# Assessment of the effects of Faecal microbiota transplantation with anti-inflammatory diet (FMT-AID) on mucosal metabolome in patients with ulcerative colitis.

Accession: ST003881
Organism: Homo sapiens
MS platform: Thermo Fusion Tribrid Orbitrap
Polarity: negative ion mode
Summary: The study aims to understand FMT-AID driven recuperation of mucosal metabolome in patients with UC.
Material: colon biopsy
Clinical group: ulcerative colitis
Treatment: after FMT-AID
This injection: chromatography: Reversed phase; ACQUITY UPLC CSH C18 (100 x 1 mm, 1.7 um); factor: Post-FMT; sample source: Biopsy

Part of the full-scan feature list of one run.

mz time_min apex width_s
257.1032 7.24 1.2e4 11
216.0489 7.24 1.2e4 7
337.1408 7.24 1.2e4 7
206.0460 7.24 1.0e4 18
151.0260 7.24 8.2e3 20
218.9635 7.24 7.0e3 41
142.9288 7.24 6.8e3 57
735.3799 7.27 5.4e4 9
560.2575 7.27 2.3e4 7
692.8531 7.27 2.0e4 7
293.1145 7.27 1.1e4 7
228.9949 7.27 1.0e4 64
326.9038 7.27 7.9e3 18
257.0069 7.27 7.0e3 30
502.2522 7.30 5.3e4 9
495.2100 7.30 3.8e4 11
504.2289 7.30 3.4e4 7
528.2290 7.30 2.7e4 11
630.7740 7.30 2.1e4 5
142.0872 7.30 1.7e4 25
699.4414 7.30 1.4e4 7
541.2995 7.30 1.1e4 11
299.1139 7.30 1.0e4 9
523.2375 7.30 9.0e3 7
254.0647 7.30 8.0e3 11
144.0454 7.33 9.7e4 18
746.3374 7.33 3.7e4 11
377.1356 7.33 9.2e3 16
274.0757 7.33 9.2e3 44
221.0103 7.33 8.1e3 39
184.9504 7.33 7.2e3 28
219.9313 7.33 6.6e3 32
186.0771 7.35 8.3e4 25
220.0171 7.35 2.6e4 7
598.3210 7.35 1.8e4 9
92.0076 7.35 1.2e4 421
786.4008 7.35 1.1e4 7
222.0595 7.38 4.2e4 7
270.9830 7.38 3.5e4 14
528.2679 7.38 3.5e4 7
287.9732 7.38 2.9e4 12
658.7709 7.38 2.3e4 7
209.9901 7.38 1.8e4 128
444.2468 7.38 1.2e4 7
173.0091 7.38 1.1e4 62
744.3906 7.38 1.1e4 11
159.0055 7.38 1.1e4 16
90.9963 7.38 1.1e4 41
427.2194 7.38 8.6e3 7
436.1728 7.41 8.1e4 11
91.0132 7.41 4.2e4 23
203.0925 7.41 2.7e4 9
783.3903 7.41 2.6e4 7
131.9946 7.41 2.4e4 14
455.2515 7.41 1.1e4 7
415.2200 7.41 9.3e3 11
448.1464 7.41 9.2e3 37
551.3203 7.41 8.3e3 7
116.9425 7.41 7.6e3 64
289.9344 7.41 6.6e3 44
323.0287 7.41 6.0e3 9
280.9384 7.44 2.4e4 154
537.1843 7.44 1.7e4 14
172.0979 7.47 5.8e4 11
383.2302 7.47 3.1e4 11
440.2518 7.47 9.5e3 7
115.0035 7.47 7.7e3 25
68.9955 7.47 5.7e3 18
275.1040 7.50 7.0e4 11
260.0542 7.50 2.6e4 11
843.4950 7.50 2.3e4 7
487.2563 7.50 1.4e4 11
473.2258 7.50 1.3e4 7
173.5396 7.50 1.1e4 11
441.2358 7.50 8.9e3 7
297.0365 7.50 8.6e3 57
320.0625 7.50 8.3e3 18
277.0444 7.50 7.6e3 7
116.9144 7.50 5.9e3 25
91.0132 7.53 3.3e4 9
174.0560 7.53 1.2e4 23
593.3309 7.53 1.2e4 7
540.2054 7.53 9.1e3 7
166.0145 7.53 7.8e3 7
172.9579 7.53 7.7e3 23
147.0661 7.53 5.9e3 12
339.0837 7.53 5.0e3 16
340.2243 7.56 6.0e4 9
319.0956 7.56 5.1e4 14
543.2786 7.56 4.2e4 7
91.0059 7.56 3.0e4 11
90.9946 7.56 2.8e4 9
145.0505 7.56 2.3e4 32
346.1146 7.56 1.9e4 12
314.1149 7.56 1.2e4 9
458.2624 7.56 1.0e4 28
205.1082 7.56 1.0e4 27
100.9258 7.56 7.0e3 16
198.0408 7.56 4.9e3 18
165.0556 7.59 9.2e4 25
